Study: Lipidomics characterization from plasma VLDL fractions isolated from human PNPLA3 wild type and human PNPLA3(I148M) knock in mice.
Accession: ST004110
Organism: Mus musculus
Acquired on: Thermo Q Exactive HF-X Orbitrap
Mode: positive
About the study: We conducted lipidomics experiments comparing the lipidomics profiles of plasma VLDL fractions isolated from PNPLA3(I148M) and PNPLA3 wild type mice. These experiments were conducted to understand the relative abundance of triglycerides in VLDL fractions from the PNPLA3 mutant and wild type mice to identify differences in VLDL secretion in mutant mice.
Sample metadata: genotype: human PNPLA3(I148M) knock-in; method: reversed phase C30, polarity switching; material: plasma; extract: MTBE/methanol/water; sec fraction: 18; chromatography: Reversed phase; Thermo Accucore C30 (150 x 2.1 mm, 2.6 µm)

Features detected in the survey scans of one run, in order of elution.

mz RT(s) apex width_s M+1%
204.1595 1192 1.8e5 166 -
847.6791 1192 1.5e5 12 -
293.1721 1192 1.4e5 21 -
364.3053 1192 1.3e5 11 -
430.3642 1192 1.3e5 14 -
265.0035 1192 1.1e5 9 -
989.7959 1193 2.9e5 7 52
897.6949 1193 2.6e5 8 73
408.3324 1193 1.9e5 91 -
255.1450 1193 1.6e5 135 -
235.1914 1193 1.5e5 11 -
210.0850 1193 1.3e5 10 -
230.1751 1193 1.3e5 11 -
349.2346 1193 1.2e5 8 -
744.6740 1194 2.1e5 41 -
291.2537 1194 1.8e5 19 -
214.1802 1194 1.7e5 313 -
240.1899 1194 1.5e5 12 -
240.1531 1194 1.5e5 16 -
295.2242 1194 1.5e5 9 -
272.1855 1194 1.4e5 9 -
266.2227 1194 1.3e5 11 -
279.1574 1194 1.3e5 5 -
476.3068 1194 1.2e5 17 -
350.2663 1195 4.0e5 145 -
817.7124 1195 1.8e5 7 -
735.6384 1195 1.4e5 5 -
222.1347 1195 1.4e5 11 -
713.6562 1195 1.4e5 29 -
368.3156 1195 1.1e5 9 -
942.7552 1196 4.2e5 6 78
385.2926 1196 2.0e5 210 -
409.1983 1196 1.8e5 112 -
746.5632 1196 1.7e5 18 -
337.1604 1196 1.5e5 46 -
740.5787 1196 1.5e5 14 -
637.6248 1196 1.1e5 13 -
315.1226 1196 1.0e5 5 -
301.1261 1197 1.6e5 13 -
277.2019 1197 1.6e5 14 -
323.2191 1197 1.5e5 4 -
210.1699 1197 1.4e5 17 -
339.2503 1197 1.3e5 25 -
221.1012 1198 2.0e5 152 -
381.3404 1198 1.4e5 13 -
213.1096 1198 3.7e5 449 -
965.7919 1198 3.2e5 13 63
214.0499 1198 1.8e5 14 -
706.5942 1198 1.2e5 8 -
965.7012 1199 3.0e5 4 73
945.8313 1199 2.0e5 7 -
327.1777 1199 1.8e5 304 -
224.8955 1199 1.4e5 6 -
877.7829 1200 3.7e5 4 -
381.1495 1200 2.1e5 145 -
785.6878 1200 1.8e5 11 -
248.1869 1200 1.8e5 63 -
295.2127 1200 1.8e5 210 -
224.1586 1200 1.2e5 9 -
263.1865 1201 1.6e5 21 -
341.1569 1201 1.3e5 22 -
335.2189 1201 1.2e5 8 -
875.7560 1202 1.6e5 19 -
432.2382 1202 1.5e5 25 -
264.1810 1202 1.4e5 11 -
281.1596 1202 1.4e5 13 -
243.1815 1202 1.2e5 9 -
341.2299 1202 1.2e5 7 -
294.2279 1202 1.1e5 10 -
329.1569 1203 1.6e5 18 -
240.1080 1203 1.4e5 6 -
444.3235 1203 1.3e5 12 -
551.2408 1204 2.4e5 135 -
290.2337 1204 2.3e5 293 -
240.1706 1204 1.8e5 29 -
278.1601 1204 1.5e5 80 -
735.6379 1204 1.5e5 14 -
443.1831 1205 3.6e5 125 -
223.0700 1205 1.8e5 55 -
229.1048 1205 1.4e5 11 -
686.6569 1205 1.3e5 25 -
266.1728 1205 2.5e5 138 -
252.1810 1205 2.0e5 436 -
243.0193 1205 1.3e5 7 -
672.5263 1205 1.3e5 10 -
373.1831 1206 1.5e5 18 -
483.2720 1206 1.4e5 32 -
923.7122 1207 3.1e5 6 65
294.1550 1207 2.0e5 355 -
847.6804 1207 1.9e5 5 -
785.6884 1207 1.8e5 5 -
311.1445 1207 1.7e5 54 -
254.1609 1207 1.6e5 350 -
217.1197 1207 1.4e5 13 -
304.1210 1207 1.2e5 6 -
283.2243 1208 3.2e5 161 -
219.1450 1208 2.5e5 98 -
308.2432 1208 2.3e5 222 -
323.2192 1208 1.6e5 5 -
257.1723 1208 1.6e5 11 -
343.2458 1208 1.5e5 19 -
637.6246 1208 1.4e5 5 -
973.7265 1209 4.5e5 5 65
331.2091 1209 2.1e5 112 -
1039.8092 1209 2.0e5 3 -
689.6423 1209 1.6e5 37 -
381.3403 1209 1.4e5 10 -
476.3068 1209 1.4e5 6 -
689.6925 1209 1.4e5 28 -
339.1392 1210 2.8e5 134 -
294.9389 1210 2.2e5 98 -
337.2344 1210 2.0e5 208 -
823.6795 1211 4.1e5 9 49
269.1605 1211 2.1e5 237 -
210.0852 1211 1.6e5 11 -
272.1856 1211 1.5e5 18 -
877.7835 1212 3.4e5 4 52
266.1965 1212 2.1e5 206 -
932.7708 1212 1.8e5 4 -
906.7554 1213 4.0e5 5 70
993.8128 1213 1.8e5 11 -
797.6629 1213 2.3e5 7 -
882.7518 1213 2.1e5 7 -
323.1825 1213 1.7e5 16 -
496.3850 1213 1.4e5 25 -
343.1539 1213 1.2e5 12 -
313.1167 1214 2.1e5 155 -
240.1453 1214 1.8e5 290 -
210.0985 1215 1.5e5 18 -
210.1794 1216 1.9e5 5 -
240.1082 1216 1.2e5 8 -
891.6841 1217 3.4e5 6 53
915.7765 1217 3.1e5 16 -
996.8016 1217 2.1e5 8 -
321.2643 1217 1.7e5 18 -
713.6561 1217 1.6e5 11 -
453.3252 1217 1.5e5 32 -
686.6569 1217 1.5e5 4 -
270.1425 1217 1.4e5 30 -
305.1572 1217 1.4e5 10 -
443.3343 1218 3.6e5 412 -
975.7420 1218 3.1e5 5 -
880.7183 1218 3.0e5 3 -
223.0699 1218 1.8e5 13 -
244.1404 1218 1.7e5 28 -
240.1898 1218 1.6e5 7 -
320.2557 1218 1.6e5 28 -
637.6247 1218 1.5e5 5 -
243.0193 1218 1.5e5 10 -
261.2423 1218 1.5e5 11 -
209.1648 1218 1.4e5 14 -
226.9515 1219 3.4e5 305 -
438.2274 1219 1.7e5 5 -
374.3027 1220 3.8e5 119 -
997.8040 1220 2.1e5 8 -
243.1815 1220 1.8e5 21 -
280.1760 1220 1.8e5 301 -
373.1831 1220 1.7e5 11 -
915.6845 1220 1.6e5 9 -
252.1448 1220 1.6e5 23 -
751.6324 1220 1.5e5 34 -
261.1961 1220 1.4e5 4 -
310.2351 1220 4.9e5 108 -
214.1299 1220 2.9e5 259 -
325.1982 1220 2.3e5 12 -
287.1466 1220 2.2e5 205 -
976.7453 1220 2.0e5 8 -
267.1569 1220 2.0e5 338 -
313.1619 1220 2.0e5 172 -
323.2188 1220 1.7e5 9 -
1071.9395 1220 1.6e5 11 -
760.6660 1221 4.5e5 128 -
722.5892 1221 4.3e5 122 -
223.1177 1221 3.5e5 280 -
542.4267 1221 2.7e5 8 -
211.1805 1221 2.6e5 104 -
257.1607 1221 2.2e5 118 -
916.7798 1221 2.2e5 13 -
766.7178 1221 1.6e5 9 -
210.1699 1221 1.5e5 15 -
263.1866 1221 1.4e5 15 -
251.1251 1221 1.4e5 10 -
224.4386 1221 1.3e5 4 -
917.6989 1222 4.5e5 7 64
847.7483 1222 2.0e5 8 -
224.1874 1222 1.9e5 7 -
279.1438 1222 1.8e5 16 -
212.1394 1222 1.7e5 13 -
952.7977 1222 1.6e5 5 -
282.1175 1223 1.7e5 19 -
619.5963 1224 3.3e5 116 -
726.6113 1224 2.5e5 125 -
746.6610 1224 2.1e5 28 -
770.6903 1224 2.1e5 120 -
356.2851 1224 2.0e5 6 -
297.1671 1224 1.7e5 9 -
224.1944 1224 1.4e5 5 -
882.7551 1225 4.2e5 6 55
227.1001 1225 3.1e5 97 -
215.1755 1225 1.7e5 26 -
689.6921 1226 2.5e5 6 -
212.1586 1226 2.3e5 530 -
249.1707 1226 2.0e5 327 -
202.1438 1227 4.7e5 567 -
369.2977 1227 2.5e5 323 -
453.3979 1227 2.3e5 22 -
667.6622 1227 1.9e5 9 -
761.6721 1227 1.9e5 48 -
365.1922 1227 1.7e5 11 -
406.2929 1227 1.6e5 38 -
420.3319 1227 1.6e5 26 -
425.3664 1228 2.6e5 104 -
269.1971 1228 2.2e5 189 -
814.7148 1228 1.9e5 38 -
270.1424 1228 1.5e5 18 -
337.1604 1228 1.5e5 14 -
967.7154 1228 3.2e5 6 -
891.6845 1228 2.8e5 6 -
390.2978 1228 2.0e5 83 -
875.7559 1228 1.9e5 24 79
335.9782 1228 1.3e5 7 -
973.8672 1229 4.3e5 7 -
748.5252 1229 3.8e5 7 -
806.7240 1229 3.3e5 11 -
661.6615 1229 3.3e5 40 -
951.8862 1229 3.3e5 5 -
937.7980 1229 3.1e5 3 -
265.1657 1229 2.5e5 98 -
236.6913 1229 2.4e5 4 -
266.1474 1229 2.3e5 62 -
931.9166 1229 2.3e5 6 -
717.7240 1229 2.1e5 21 -
429.3186 1229 2.0e5 8 -
224.8933 1229 2.0e5 9 -
341.1567 1229 1.9e5 6 -
743.6777 1229 1.9e5 11 -
305.1572 1229 1.9e5 7 -
217.6898 1229 1.8e5 3 -
262.0502 1229 1.8e5 11 -
217.6842 1229 1.7e5 4 -
437.1933 1229 1.6e5 16 -
282.1174 1229 1.6e5 12 -
988.8134 1230 4.4e5 5 -
963.8138 1230 4.2e5 6 85
987.8117 1230 3.8e5 4 -
230.1947 1230 3.6e5 5 -
230.4383 1230 3.4e5 4 -
976.7995 1230 3.3e5 3 -
483.2718 1230 2.4e5 26 -
996.8019 1230 2.3e5 3 -
202.1381 1230 2.0e5 250 -
244.1405 1230 1.9e5 12 -
452.3582 1230 1.7e5 41 -
360.1805 1230 1.5e5 14 -
226.0991 1231 2.2e5 174 -
637.6247 1231 2.0e5 19 -
295.2491 1231 1.9e5 248 -
231.1350 1231 1.9e5 212 -
686.6564 1231 1.6e5 14 -
415.3032 1232 3.2e5 300 -
283.1870 1232 2.5e5 47 -
323.1452 1232 2.0e5 77 -
421.3518 1232 2.0e5 49 -
222.1712 1232 1.6e5 11 -
414.2695 1232 1.4e5 9 -
267.1566 1232 1.4e5 11 -
665.5994 1233 2.1e5 33 -
713.6564 1233 1.7e5 12 -
265.1326 1233 1.7e5 4 -
407.3352 1233 1.3e5 7 -
269.1971 1234 2.1e5 16 -
863.7108 1234 4.3e5 5 64
600.4684 1234 2.0e5 7 -
218.1080 1234 2.0e5 109 -
889.7258 1234 1.9e5 5 -
740.5775 1234 1.8e5 22 -
356.2852 1234 1.8e5 5 -
321.2645 1234 1.7e5 13 -
313.1982 1234 1.6e5 13 -
518.2599 1234 1.5e5 7 -
275.1237 1235 3.9e5 143 -
444.3234 1235 2.0e5 11 -
214.1801 1235 1.7e5 18 -
219.0859 1235 1.7e5 22 -
590.6067 1235 1.6e5 8 -
378.3208 1235 1.4e5 12 -
215.1390 1235 1.2e5 5 -
207.0853 1236 2.6e5 163 -
849.6953 1236 2.0e5 4 -
248.1869 1236 1.7e5 15 -
224.1499 1237 2.0e5 10 -
425.2870 1237 1.9e5 6 -
307.2490 1237 1.8e5 110 -
430.3642 1237 1.7e5 21 -
340.3323 1237 1.5e5 9 -
325.1982 1237 1.4e5 11 -
341.1567 1237 1.4e5 5 -
221.1011 1238 2.1e5 11 -
297.1669 1238 1.7e5 11 -
204.1595 1238 1.7e5 9 -
943.7171 1239 3.2e5 9 53
219.1450 1239 2.1e5 14 -
327.2393 1239 1.3e5 4 -
319.2842 1240 2.3e5 212 -
275.1463 1240 1.3e5 7 -
917.7008 1241 4.1e5 6 71
954.7608 1241 2.9e5 3 -
301.1621 1241 2.8e5 117 -
237.1335 1241 2.4e5 150 -
615.4875 1241 2.2e5 10 -
963.8131 1241 2.1e5 7 91
291.2540 1241 2.0e5 10 -
215.1755 1241 1.9e5 11 -
255.1451 1241 1.9e5 26 -
230.6915 1241 1.8e5 5 -
791.6892 1241 1.8e5 8 -
559.5567 1241 1.6e5 16 -
224.1876 1242 2.8e5 6 -
1019.8397 1242 2.7e5 6 -
235.1552 1242 2.7e5 208 -
248.0454 1242 2.5e5 160 -
224.1945 1242 2.2e5 6 -
224.4386 1242 1.9e5 4 -
770.6912 1242 1.9e5 12 -
209.1649 1242 1.9e5 12 -
311.2557 1242 1.7e5 12 -
228.1457 1242 1.6e5 7 -
335.2190 1242 1.5e5 9 -
882.7550 1242 4.5e5 5 84
241.0957 1242 3.1e5 185 -
437.1936 1242 2.0e5 5 -
766.7180 1242 1.9e5 19 -
272.9697 1242 1.9e5 15 -
240.1529 1242 1.8e5 10 -
372.2803 1242 1.5e5 11 -
739.5727 1243 3.6e5 163 -
998.8175 1243 2.9e5 10 62
385.2925 1243 2.0e5 11 -
313.9962 1243 1.9e5 167 -
272.1856 1243 1.8e5 8 -
343.2242 1244 2.5e5 82 -
239.0802 1244 2.1e5 81 -
408.3320 1244 1.9e5 31 -
254.1612 1244 1.8e5 5 -
432.2806 1244 1.7e5 18 -
240.1083 1244 1.6e5 7 -
248.1353 1245 2.2e5 62 -
891.7769 1246 4.3e5 5 77
573.4885 1246 2.4e5 4 -
266.1964 1246 2.0e5 17 -
211.6840 1247 3.9e5 5 -
231.1592 1247 3.4e5 119 -
512.3011 1247 3.0e5 46 -
211.6902 1247 2.8e5 3 -
679.6354 1247 2.6e5 15 -
309.2278 1247 2.5e5 150 -
211.9352 1247 2.2e5 5 -
217.1200 1247 1.5e5 18 -
246.1205 1248 2.8e5 30 -
765.7194 1248 2.3e5 15 -
221.1758 1248 1.7e5 29 -
601.5189 1249 4.5e5 5 -
254.0941 1249 4.2e5 157 -
954.8128 1249 4.1e5 5 87
255.1815 1249 3.2e5 471 -
241.1294 1249 2.7e5 101 -
384.3471 1249 1.9e5 16 -
224.9490 1249 4.7e5 5 -
232.1121 1249 4.2e5 293 -
409.2546 1249 4.1e5 26 -
277.1406 1249 3.5e5 73 -
227.1869 1249 3.1e5 411 -
265.2020 1249 3.0e5 9 -
420.3318 1249 2.6e5 7 -
791.6888 1249 2.6e5 6 -
953.8224 1249 2.4e5 5 -
313.1618 1249 2.3e5 39 -
338.2174 1249 2.2e5 34 -
993.7808 1250 4.9e5 8 -
251.1114 1250 4.6e5 223 -
227.1754 1250 4.0e5 61 -
393.3202 1250 3.6e5 40 -
719.6497 1250 3.5e5 10 -
231.1451 1250 3.4e5 155 -
759.6733 1250 2.9e5 49 -
920.7682 1250 2.8e5 6 -
309.1303 1250 2.6e5 27 -
249.1554 1250 2.2e5 247 -
204.1243 1250 2.2e5 12 -
686.6576 1250 2.1e5 15 -
477.4781 1250 1.8e5 27 -
277.2018 1250 1.8e5 12 -
991.7697 1251 3.2e5 6 -
855.7452 1251 3.1e5 7 -
280.0966 1251 3.0e5 168 -
455.3774 1251 2.9e5 25 -
263.1866 1251 2.1e5 10 -
341.1933 1252 2.3e5 15 -
257.1607 1252 2.2e5 18 -
571.4616 1252 2.0e5 24 -
